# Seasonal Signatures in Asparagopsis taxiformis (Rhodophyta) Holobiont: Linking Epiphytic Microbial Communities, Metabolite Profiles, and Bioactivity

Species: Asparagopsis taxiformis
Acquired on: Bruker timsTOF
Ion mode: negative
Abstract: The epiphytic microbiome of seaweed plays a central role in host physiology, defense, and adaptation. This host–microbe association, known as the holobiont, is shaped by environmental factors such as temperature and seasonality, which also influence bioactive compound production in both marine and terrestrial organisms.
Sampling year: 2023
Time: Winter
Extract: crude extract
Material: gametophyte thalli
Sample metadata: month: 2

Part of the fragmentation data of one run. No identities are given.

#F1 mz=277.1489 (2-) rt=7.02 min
<5% at m/z 458.3434.
5-25% at m/z 457.3374.
>60% at m/z 277.1484.

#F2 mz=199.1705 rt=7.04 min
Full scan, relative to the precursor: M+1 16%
>60% at m/z 199.1692.

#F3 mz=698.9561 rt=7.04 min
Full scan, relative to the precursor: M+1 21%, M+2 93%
5-25% at m/z 696.9621, 561.0412.
>60% at m/z 698.9567.

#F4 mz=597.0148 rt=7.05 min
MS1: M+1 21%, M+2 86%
>60% at m/z 126.9022, 423.1830.

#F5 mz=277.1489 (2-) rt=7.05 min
<5% at m/z 459.3336, 268.5450, 509.2178, 489.6151.
5-25% at m/z 457.3376, 458.3374.
>60% at m/z 277.1487.

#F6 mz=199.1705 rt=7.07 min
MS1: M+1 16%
>60% at m/z 199.1694.

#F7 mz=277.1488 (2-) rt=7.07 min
<5% at m/z 458.3374, 430.3684, 497.2062, 279.1435, 445.2105.
5-25% at m/z 457.3370.
>60% at m/z 277.1493.

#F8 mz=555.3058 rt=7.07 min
5-25% at m/z 225.0089.
25-60% at m/z 476.3513.
>60% at m/z 475.3448.

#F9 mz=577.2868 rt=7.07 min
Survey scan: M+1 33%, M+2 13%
5-25% at m/z 300.0469.
25-60% at m/z 126.9040.
>60% at m/z 577.2815, 299.0445.

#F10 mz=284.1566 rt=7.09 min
>60% at m/z 284.1596.

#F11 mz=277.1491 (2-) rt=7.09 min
<5% at m/z 217.1095, 458.3389, 457.3171, 207.1036, 459.3342.
5-25% at m/z 457.3384.
>60% at m/z 277.1484.

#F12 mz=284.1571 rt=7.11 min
>60% at m/z 284.1585.

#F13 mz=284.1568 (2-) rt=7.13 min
<5% at m/z 203.4373, 472.3513, 473.3619.
5-25% at m/z 471.3529, 241.2152, 285.6578.
25-60% at m/z 287.2218.
>60% at m/z 284.1566.

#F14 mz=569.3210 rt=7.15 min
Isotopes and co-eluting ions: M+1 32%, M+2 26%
5-25% at m/z 275.2025, 126.9053.
25-60% at m/z 253.0936, 490.3631.
>60% at m/z 489.3640.

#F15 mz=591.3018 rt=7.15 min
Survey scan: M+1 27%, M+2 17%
5-25% at m/z 290.6564, 126.9046.
>60% at m/z 591.2959.

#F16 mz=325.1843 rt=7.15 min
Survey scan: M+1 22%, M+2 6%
>60% at m/z 325.1845.

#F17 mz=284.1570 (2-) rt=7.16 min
<5% at m/z 241.2171, 472.3555, 451.0591.
5-25% at m/z 471.3484.
25-60% at m/z 287.2239.
>60% at m/z 284.1564.

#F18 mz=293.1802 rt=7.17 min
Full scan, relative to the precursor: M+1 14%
25-60% at m/z 221.1513, 188.9422, 220.1478, 236.1022.
>60% at m/z 293.1820.

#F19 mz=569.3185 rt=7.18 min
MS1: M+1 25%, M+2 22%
5-25% at m/z 126.9051, 490.3663, 275.2043, 478.9252.
>60% at m/z 489.3598.

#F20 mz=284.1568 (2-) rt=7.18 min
<5% at m/z 241.2126, 241.2168, 287.2123, 472.3551, 471.3329, 286.6608.
5-25% at m/z 287.2240, 471.3527.
>60% at m/z 284.1570.

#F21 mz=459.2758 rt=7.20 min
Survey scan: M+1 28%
>60% at m/z 301.2184.

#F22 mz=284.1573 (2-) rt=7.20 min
<5% at m/z 489.2407, 472.3548, 521.8149, 506.8239, 241.2079.
5-25% at m/z 471.3506.
25-60% at m/z 287.2238.
>60% at m/z 284.1566.

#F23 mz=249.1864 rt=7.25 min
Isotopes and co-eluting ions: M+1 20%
>60% at m/z 188.9400, 249.1868.

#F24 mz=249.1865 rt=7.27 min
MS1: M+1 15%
>60% at m/z 249.1890.

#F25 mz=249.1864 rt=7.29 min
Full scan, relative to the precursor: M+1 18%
25-60% at m/z 134.7323.
>60% at m/z 249.1862.

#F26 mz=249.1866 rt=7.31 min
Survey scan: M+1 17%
>60% at m/z 188.9376.

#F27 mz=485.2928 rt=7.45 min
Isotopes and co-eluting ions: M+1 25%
>60% at m/z 157.0495, 327.2328.

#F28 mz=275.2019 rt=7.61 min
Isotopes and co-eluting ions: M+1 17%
>60% at m/z 275.2020.

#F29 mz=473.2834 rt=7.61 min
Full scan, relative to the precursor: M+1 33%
5-25% at m/z 247.5590.
>60% at m/z 473.2835.

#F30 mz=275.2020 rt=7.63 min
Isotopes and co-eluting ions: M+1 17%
>60% at m/z 275.2035.

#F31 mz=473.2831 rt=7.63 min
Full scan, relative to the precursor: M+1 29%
5-25% at m/z 473.3792.
>60% at m/z 473.2865.

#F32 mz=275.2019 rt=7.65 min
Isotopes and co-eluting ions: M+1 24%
>60% at m/z 275.2024.

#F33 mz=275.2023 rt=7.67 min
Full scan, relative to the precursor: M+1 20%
>60% at m/z 275.2035.

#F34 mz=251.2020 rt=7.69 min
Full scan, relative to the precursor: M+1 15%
5-25% at m/z 162.9590.
25-60% at m/z 188.9403.
>60% at m/z 251.2022.

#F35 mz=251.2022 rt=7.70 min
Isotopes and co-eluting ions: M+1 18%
>60% at m/z 251.2039.

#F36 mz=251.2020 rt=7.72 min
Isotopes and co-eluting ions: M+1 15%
5-25% at m/z 188.9380, 162.9610.
>60% at m/z 251.2017.

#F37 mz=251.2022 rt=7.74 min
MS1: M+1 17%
>60% at m/z 251.2024.

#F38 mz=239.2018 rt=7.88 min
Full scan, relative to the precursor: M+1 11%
25-60% at m/z 239.2018.
>60% at m/z 221.0669.

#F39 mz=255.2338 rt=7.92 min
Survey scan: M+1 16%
25-60% at m/z 255.2189.
>60% at m/z 255.2329.

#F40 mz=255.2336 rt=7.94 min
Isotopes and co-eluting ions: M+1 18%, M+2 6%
5-25% at m/z 255.2188, 255.1958.
>60% at m/z 255.2336.

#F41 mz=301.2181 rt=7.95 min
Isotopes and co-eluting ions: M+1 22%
5-25% at m/z 203.1819, 175.1471, 201.1687, 231.1409, 149.1345, 135.1178, 218.8323.
25-60% at m/z 255.2318, 167.1088, 257.2326.
>60% at m/z 301.2204.

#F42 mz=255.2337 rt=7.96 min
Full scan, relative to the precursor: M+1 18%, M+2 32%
>60% at m/z 255.2348.

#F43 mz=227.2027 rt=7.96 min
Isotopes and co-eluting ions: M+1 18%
25-60% at m/z 188.9400.
>60% at m/z 227.2022.

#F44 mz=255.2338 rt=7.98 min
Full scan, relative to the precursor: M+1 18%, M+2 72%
>60% at m/z 255.2334.

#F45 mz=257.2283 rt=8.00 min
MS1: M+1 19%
>60% at m/z 213.1818.

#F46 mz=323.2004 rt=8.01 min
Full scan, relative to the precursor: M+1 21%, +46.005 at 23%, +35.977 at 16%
>60% at m/z 323.2630.

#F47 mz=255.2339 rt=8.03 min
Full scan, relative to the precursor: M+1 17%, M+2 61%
>60% at m/z 255.2346.

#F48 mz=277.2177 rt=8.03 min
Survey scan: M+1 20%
>60% at m/z 277.2174.

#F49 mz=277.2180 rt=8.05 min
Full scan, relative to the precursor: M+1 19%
>60% at m/z 277.2161.

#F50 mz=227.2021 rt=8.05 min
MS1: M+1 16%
5-25% at m/z 209.1939.
>60% at m/z 227.2029.

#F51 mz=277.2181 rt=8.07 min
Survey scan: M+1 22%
>60% at m/z 277.2177.

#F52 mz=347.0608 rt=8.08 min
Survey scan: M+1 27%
>60% at m/z 257.2294, 301.2201.

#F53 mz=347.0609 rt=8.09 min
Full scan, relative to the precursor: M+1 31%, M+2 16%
>60% at m/z 301.2147.

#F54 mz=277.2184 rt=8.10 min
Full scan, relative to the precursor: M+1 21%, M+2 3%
25-60% at m/z 277.2084.
>60% at m/z 277.2181.

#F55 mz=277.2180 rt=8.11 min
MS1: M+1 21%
>60% at m/z 277.2168.

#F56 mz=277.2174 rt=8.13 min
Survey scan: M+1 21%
5-25% at m/z 259.2117.
>60% at m/z 277.2162.

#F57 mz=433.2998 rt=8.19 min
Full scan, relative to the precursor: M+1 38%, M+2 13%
5-25% at m/z 165.0371.
>60% at m/z 433.3007.

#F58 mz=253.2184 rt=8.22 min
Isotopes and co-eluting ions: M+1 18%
>60% at m/z 253.2180.

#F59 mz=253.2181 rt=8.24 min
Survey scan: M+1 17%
<5% at m/z 129.7989.
>60% at m/z 253.2180.

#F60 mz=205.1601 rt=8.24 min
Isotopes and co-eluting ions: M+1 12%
<5% at m/z 189.1294.
>60% at m/z 205.1598.
